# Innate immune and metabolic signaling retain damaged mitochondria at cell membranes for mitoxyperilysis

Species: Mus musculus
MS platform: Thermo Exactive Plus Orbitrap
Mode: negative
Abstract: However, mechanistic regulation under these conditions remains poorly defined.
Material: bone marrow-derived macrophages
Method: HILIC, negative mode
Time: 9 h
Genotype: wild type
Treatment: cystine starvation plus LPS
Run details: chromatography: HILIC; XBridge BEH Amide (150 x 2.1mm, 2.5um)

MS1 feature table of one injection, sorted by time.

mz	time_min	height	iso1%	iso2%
132.9463	14.63	3.8e5	-	-
780.2901	14.63	2.9e5	34	108
743.3233	14.63	8.8e4	-	-
108.8895	14.63	7.2e4	-	-
818.2550	14.63	7.2e4	-	-
852.2260	14.63	6.9e4	-	-
817.2558	14.63	6.5e4	-	-
192.9585	14.63	6.5e4	-	-
318.7200	14.63	5.7e4	-	-
191.8164	14.63	4.9e4	-	-
108.9318	14.63	4.8e4	-	-
894.3872	14.63	4.3e4	-	-
855.9211	14.67	1.0e5	73	-
60.0166	14.67	8.5e4	-	-
154.9339	14.67	4.4e4	-	-
91.9666	14.67	3.4e4	-	-
307.1119	14.71	6.2e5	16	-
311.1068	14.71	4.1e5	-	-
247.1118	14.71	2.0e5	-	-
783.9044	14.71	1.6e5	80	-
170.9110	14.71	8.4e4	-	-
277.0858	14.71	7.3e4	-	-
105.0193	14.71	4.5e4	-	-
74.0243	14.71	3.9e4	-	-
215.0327	14.75	8.8e5	6	33
132.8863	14.75	6.4e5	-	-
243.0620	14.75	5.5e5	-	-
98.0247	14.75	1.5e5	-	-
119.0349	14.75	1.5e5	-	-
122.9758	14.75	1.5e5	-	-
261.0545	14.75	1.2e5	-	-
168.9141	14.75	1.2e5	-	-
166.0637	14.75	9.1e4	-	-
137.0243	14.75	8.5e4	-	-
201.1132	14.75	8.1e4	-	-
839.4624	14.75	7.1e4	-	-
160.8202	14.75	7.1e4	-	-
162.8947	14.75	7.0e4	-	-
129.8706	14.75	6.4e4	-	-
83.0248	14.75	6.1e4	-	-
162.8033	14.75	5.7e4	-	-
150.8596	14.75	5.5e4	-	-
108.9196	14.75	4.9e4	-	-
131.0713	14.75	4.7e4	-	-
160.7849	14.75	3.3e4	-	-
221.9837	14.75	2.9e4	-	-
128.0353	14.79	6.5e5	8	-
170.8293	14.79	5.7e5	-	-
167.8345	14.79	4.3e5	-	-
257.9602	14.79	4.3e5	-	-
129.0557	14.79	3.8e5	-	-
87.0086	14.79	3.4e5	-	-
170.8321	14.79	2.7e5	-	-
259.9570	14.79	2.6e5	-	-
196.0284	14.79	2.5e5	-	-
158.0825	14.79	1.7e5	-	-
187.0975	14.79	1.5e5	-	-
127.8734	14.79	1.4e5	-	-
88.0038	14.79	1.4e5	-	-
178.0178	14.79	1.3e5	-	-
215.0097	14.79	1.3e5	-	-
157.0508	14.79	1.3e5	-	-
169.8319	14.79	1.2e5	-	-
261.9524	14.79	1.1e5	-	-
102.0197	14.79	1.1e5	-	-
833.9706	14.79	1.0e5	-	-
144.0667	14.79	9.9e4	-	-
103.0400	14.79	9.3e4	-	-
143.0350	14.79	7.9e4	-	-
129.8686	14.79	6.2e4	-	-
111.0199	14.79	5.8e4	-	-
829.9528	14.79	5.6e4	-	-
177.0192	14.79	5.5e4	-	-
201.0770	14.79	5.0e4	-	-
116.0352	14.83	2.9e5	-	-
131.0349	14.83	2.3e5	-	-
159.0664	14.83	2.0e5	-	-
115.0400	14.83	1.9e5	-	-
173.0820	14.83	1.7e5	-	-
160.8634	14.83	8.1e4	-	-
112.9855	14.83	7.0e4	-	-
87.0450	14.83	5.3e4	-	-
852.3853	14.90	8.1e5	80	69
735.4673	14.90	7.0e5	-	-
682.5021	14.90	6.8e5	-	-
766.4453	14.90	6.7e5	-	-
764.4481	14.90	6.5e5	-	-
652.5225	14.90	4.9e5	-	-
768.4423	14.90	4.5e5	-	-
851.3871	14.90	4.3e5	-	-
623.5437	14.90	4.1e5	-	-
821.4071	14.90	3.6e5	-	-
881.3647	14.90	3.3e5	89	49
626.5392	14.90	2.5e5	-	-
121.9440	14.90	2.4e5	-	-
884.3599	14.90	2.3e5	-	-
858.3767	14.90	2.0e5	-	-
880.3661	14.90	1.6e5	-	-
710.4824	14.90	1.6e5	73	-
293.8228	14.90	1.4e5	-	-
295.8196	14.90	1.4e5	-	-
94.8998	14.90	5.8e4	-	-
824.4031	14.94	6.5e5	83	53
823.4046	14.94	5.0e5	-	-
510.6201	14.94	2.5e5	-	-
92.9514	14.94	2.4e5	-	-
276.7887	14.94	2.3e5	-	-
94.9492	14.94	1.5e5	-	-
92.9406	14.94	1.2e5	-	-
132.9673	14.94	5.7e4	-	-
863.4096	14.98	2.2e5	-	-
820.4090	14.98	1.7e5	-	-
94.9149	14.98	1.5e5	-	-
645.5329	15.02	5.3e5	-	-
559.5928	15.02	2.3e5	-	-
804.4512	15.02	2.0e5	-	-
877.4276	15.02	1.0e5	-	-
92.9091	15.02	8.5e4	-	-
92.9026	15.02	8.3e4	-	-
744.4537	15.02	4.2e4	-	-
822.4062	15.06	3.6e5	-	-
733.4701	15.06	2.9e5	-	-
653.5217	15.06	2.2e5	38	-
684.4991	15.06	2.0e5	-	-
563.5869	15.06	1.7e5	-	-
866.4058	15.06	1.5e5	-	-
92.9518	15.06	1.3e5	-	-
543.6330	15.06	9.1e4	-	-
737.4645	15.09	7.2e5	-	-
629.5748	15.09	3.1e5	-	-
92.9188	15.09	3.1e5	-	-
746.4911	15.09	3.0e5	-	-
745.4927	15.09	2.6e5	-	-
513.6552	15.09	2.4e5	-	-
833.4297	15.09	2.3e5	-	-
572.6139	15.09	2.1e5	-	-
686.5370	15.09	2.0e5	-	-
334.7476	15.09	2.0e5	-	-
94.9358	15.09	1.7e5	-	-
92.9411	15.09	1.3e5	-	-
547.3621	15.09	9.6e4	-	-
760.5121	15.13	8.8e5	-	-
659.5523	15.13	8.3e5	-	-
631.5717	15.13	7.7e5	-	-
689.5315	15.13	7.7e5	-	-
704.5491	15.13	7.6e5	-	-
140.8966	15.13	7.4e5	-	-
630.5733	15.13	7.3e5	-	-
690.5301	15.13	6.7e5	-	-
698.5580	15.13	6.3e5	57	-
762.5085	15.13	6.1e5	-	-
691.5284	15.13	6.0e5	49	59
748.4901	15.13	5.9e5	-	-
658.5536	15.13	5.9e5	-	-
749.4886	15.13	5.2e5	62	-
747.4891	15.13	5.1e5	-	-
688.5329	15.13	4.9e5	-	-
687.5341	15.13	4.8e5	-	-
602.5910	15.13	4.7e5	-	-
806.4478	15.13	4.7e5	64	78
600.5941	15.13	4.6e5	-	-
601.5926	15.13	4.6e5	-	-
814.4756	15.13	4.5e5	-	-
835.4267	15.13	4.5e5	70	75
603.5896	15.13	4.5e5	-	-
802.4139	15.13	3.8e5	-	-
657.5550	15.13	3.4e5	-	-
570.6195	15.13	3.1e5	-	-
221.0931	15.13	3.0e5	-	-
265.1192	15.13	2.6e5	-	-
777.4689	15.13	2.0e5	79	-
628.5772	15.13	1.9e5	-	-
216.8327	15.13	1.6e5	-	-
188.8805	15.17	9.1e5	-	-
672.5731	15.17	8.8e5	56	77
472.7118	15.17	8.3e5	-	-
758.5150	15.17	8.0e5	-	-
530.6698	15.17	7.8e5	-	-
646.5895	15.17	7.2e5	-	-
822.4637	15.17	6.1e5	-	-
671.5747	15.17	5.7e5	-	-
182.8911	15.17	5.6e5	-	-
251.1036	15.17	5.4e5	-	-
684.5968	15.17	5.3e5	-	-
613.6163	15.17	5.1e5	-	-
670.5764	15.17	5.0e5	-	-
590.6265	15.17	5.0e5	-	-
206.9355	15.17	4.4e5	-	-
614.6152	15.17	4.4e5	-	-
771.5357	15.17	3.7e5	-	-
336.7881	15.17	3.3e5	-	-
207.9339	15.17	2.8e5	-	-
824.4601	15.17	2.5e5	-	-
532.6669	15.17	2.5e5	-	-
209.9313	15.17	1.6e5	-	-
178.9252	15.21	6.7e5	-	-
104.9538	15.21	6.4e5	-	-
136.8629	15.21	4.3e5	-	-
146.9831	15.21	2.9e5	-	-
87.0085	15.21	2.8e5	-	-
171.0275	15.24	7.2e5	-	-
189.9710	15.24	4.8e5	-	-
207.9994	15.24	4.5e5	-	-
260.0232	15.24	3.7e5	-	-
136.8632	15.28	8.1e5	-	-
312.0498	15.28	6.5e5	-	-
217.0297	15.28	5.4e5	-	-
676.9810	15.28	5.0e5	-	-
132.0125	15.28	4.7e5	-	-
73.0291	15.28	4.2e5	-	-
212.0904	15.28	3.9e5	-	-
872.9597	15.28	3.3e5	-	-
157.1233	15.28	3.1e5	-	-
335.0336	15.28	2.7e5	-	-
758.9848	15.28	2.3e5	-	-
101.0244	15.28	2.1e5	-	-
296.0186	15.28	2.1e5	-	-
366.9831	15.28	1.7e5	-	-
394.0529	15.32	8.0e5	-	-
313.1378	15.32	7.6e5	-	-
476.0558	15.32	7.5e5	-	-
127.8973	15.32	7.4e5	-	-
372.9370	15.32	6.5e5	-	-
558.0597	15.32	5.3e5	-	-
896.0062	15.32	4.9e5	-	-
640.0639	15.32	4.5e5	-	-
153.0168	15.32	4.3e5	-	-
460.0245	15.32	4.0e5	-	-
760.9791	15.32	3.1e5	-	-
542.0273	15.32	2.9e5	-	-
856.5061	15.32	2.5e5	-	-
99.0063	15.32	2.4e5	-	-
97.0268	15.32	2.3e5	-	-
255.2329	15.32	2.2e5	-	-
374.0056	15.32	2.2e5	-	-
896.5064	15.32	2.2e5	-	-
140.9980	15.32	2.2e5	-	-
624.0324	15.32	1.6e5	-	-
98.0247	15.32	8.9e4	-	-
732.9956	15.32	8.2e4	-	-
65.0827	15.32	7.0e4	-	-
454.9401	15.35	9.0e5	-	-
244.1300	15.35	7.6e5	-	-
814.0011	15.35	5.0e5	-	-
179.0562	15.35	4.5e5	-	-
130.0873	15.35	4.5e5	-	-
476.9892	15.35	3.8e5	-	-
143.9912	15.35	3.4e5	-	-
71.0134	15.35	3.2e5	-	-
456.9372	15.35	3.2e5	-	-
530.9889	15.35	3.2e5	-	-
499.0389	15.35	2.9e5	-	-
885.9825	15.35	2.8e5	-	-
249.9779	15.35	2.8e5	-	-
223.7984	15.35	2.7e5	-	-
114.9363	15.35	2.7e5	-	-
113.0244	15.35	2.5e5	-	-
482.9801	15.35	2.4e5	-	-
214.8326	15.35	2.4e5	-	-
292.9308	15.35	1.9e5	-	-
577.5502	15.35	7.5e4	-	-
283.1273	15.39	9.1e5	-	-
826.0235	15.39	7.5e5	47	-
480.9842	15.39	7.1e5	-	-
642.9920	15.39	5.6e5	-	-
897.0040	15.39	5.6e5	16	-
783.0292	15.39	5.2e5	-	-
826.5257	15.39	3.7e5	96	-
785.0222	15.39	3.7e5	59	-
378.0219	15.39	3.0e5	-	-
865.0338	15.39	2.5e5	-	-
331.0944	15.39	1.9e5	-	-
236.9712	15.39	1.9e5	-	-
394.9860	15.39	1.7e5	-	-
364.9873	15.39	1.6e5	-	-
140.9921	15.39	1.1e5	-	-
141.0408	15.39	9.3e4	-	-
141.0626	15.39	8.3e4	-	-
881.0536	15.43	4.8e5	-	-
724.9964	15.43	2.7e5	-	-
62.1864	15.43	2.5e5	-	-
611.1418	15.43	2.0e5	-	-
233.9757	15.43	9.3e4	-	-
867.5283	15.47	3.8e5	120	-
82.0031	15.47	3.4e5	-	-
230.9800	15.47	3.4e5	-	-
124.0016	15.47	2.6e5	-	-
292.0106	15.47	2.2e5	-	-
157.0869	15.47	1.8e5	-	-
65.0838	15.47	1.3e5	-	-
67.6219	15.47	8.4e4	-	-
560.9879	15.51	9.3e5	-	-
545.1304	15.51	6.9e5	-	-
627.1356	15.51	6.3e5	-	-
838.5490	15.51	4.6e5	-	-
879.5504	15.51	3.8e5	-	-
127.9965	15.51	3.0e5	-	-
117.0193	15.51	2.0e5	-	-
149.9446	15.51	1.9e5	-	-
356.0284	15.51	1.9e5	-	-
691.1899	15.51	1.7e5	-	-
304.9662	15.51	8.6e4	-	-
140.9703	15.51	7.3e4	-	-
221.0931	15.54	7.5e5	-	-
854.1037	15.54	7.0e5	-	-
420.0395	15.54	6.9e5	-	-
338.0364	15.54	6.4e5	-	-
502.0419	15.54	5.9e5	-	-
290.0329	15.54	5.8e5	-	-
303.0963	15.54	5.4e5	-	-
584.0458	15.54	5.1e5	-	-
666.0497	15.54	4.4e5	-	-
748.0536	15.54	4.3e5	-	-
141.0341	15.54	3.7e5	-	-
292.0332	15.54	3.6e5	-	-
121.0295	15.54	3.5e5	-	-
590.0819	15.54	3.3e5	-	-
538.0418	15.54	3.3e5	-	-
129.0556	15.54	2.7e5	-	-
340.0336	15.54	2.2e5	-	-
294.0290	15.54	2.1e5	-	-
349.0917	15.54	1.9e5	-	-
504.0390	15.54	1.6e5	-	-
156.9122	15.54	9.5e4	-	-
430.0682	15.54	9.0e4	-	-
140.9827	15.54	8.1e4	-	-
612.0654	15.58	8.5e5	-	-
694.0691	15.58	7.8e5	-	-
426.0758	15.58	5.9e5	-	-
176.0274	15.58	5.1e5	-	-
672.0861	15.58	4.9e5	-	-
365.1305	15.58	4.4e5	-	-
238.0251	15.58	3.3e5	-	-
529.1359	15.58	3.2e5	-	-
536.0415	15.58	2.7e5	-	-
447.1335	15.58	2.7e5	-	-
777.0767	15.58	2.1e5	-	-
184.0591	15.58	1.9e5	-	-
754.0914	15.58	1.2e5	-	-
837.0947	15.62	9.2e5	-	-
202.0485	15.62	9.0e5	-	-
511.9746	15.62	8.4e5	-	-
344.0725	15.62	7.8e5	-	-
593.9781	15.62	7.4e5	-	-
327.0629	15.62	6.7e5	-	-
255.1325	15.62	6.5e5	-	-
347.9690	15.62	6.4e5	-	-
263.9688	15.62	5.7e5	-	-
839.9918	15.62	4.8e5	-	-
438.0036	15.62	4.2e5	-	-
520.0061	15.62	3.7e5	-	-
766.0197	15.62	3.4e5	-	-
413.0862	15.62	2.6e5	-	-
256.0333	15.62	1.1e5	-	-
675.9834	15.65	7.6e5	-	-
207.0098	15.65	6.7e5	-	-
508.0784	15.65	4.2e5	-	-
115.0401	15.65	3.2e5	-	-
684.0160	15.65	3.1e5	-	-
858.0773	15.65	2.5e5	-	-
776.0736	15.69	6.6e5	-	-
163.0612	15.69	5.8e5	-	-
456.0393	15.69	2.1e5	-	-
836.0954	15.69	2.1e5	-	-
163.0402	15.69	1.8e5	-	-
91.6330	15.73	4.6e5	-	-
281.1140	15.73	2.5e5	-	-
363.1174	15.73	2.0e5	-	-
695.0738	15.73	2.0e5	-	-
313.9815	15.73	1.8e5	-	-
688.0800	15.77	7.8e5	-	-
606.0744	15.77	7.3e5	-	-
184.8865	15.77	4.4e5	-	-
476.9892	15.77	3.8e5	-	-
287.0683	15.77	2.2e5	-	-
774.0043	15.80	7.1e5	-	-
770.0840	15.80	6.5e5	-	-
278.0620	15.80	4.7e5	-	-
205.0651	15.80	4.0e5	-	-
724.9963	15.80	3.3e5	-	-
852.0883	15.80	3.0e5	-	-
748.9567	15.80	2.5e5	-	-
483.0446	15.80	2.1e5	-	-
472.0035	15.80	2.0e5	-	-
561.9908	15.80	1.8e5	-	-
101.0608	15.80	1.8e5	-	-
342.2002	15.80	9.4e4	-	-
143.0712	15.80	9.0e4	-	-
315.9808	15.80	9.0e4	-	-
171.0276	15.84	3.7e5	-	-
156.9123	15.84	1.7e5	-	-
167.0210	15.84	1.7e5	-	-
141.0416	15.84	1.4e5	-	-
72.3213	15.84	1.0e5	-	-
140.9933	15.84	8.8e4	-	-
826.0236	15.88	8.2e5	44	-
219.0985	15.88	6.9e5	-	-
856.0073	15.88	6.4e5	-	-
838.5497	15.88	5.7e5	-	-
143.9912	15.88	4.1e5	-	-
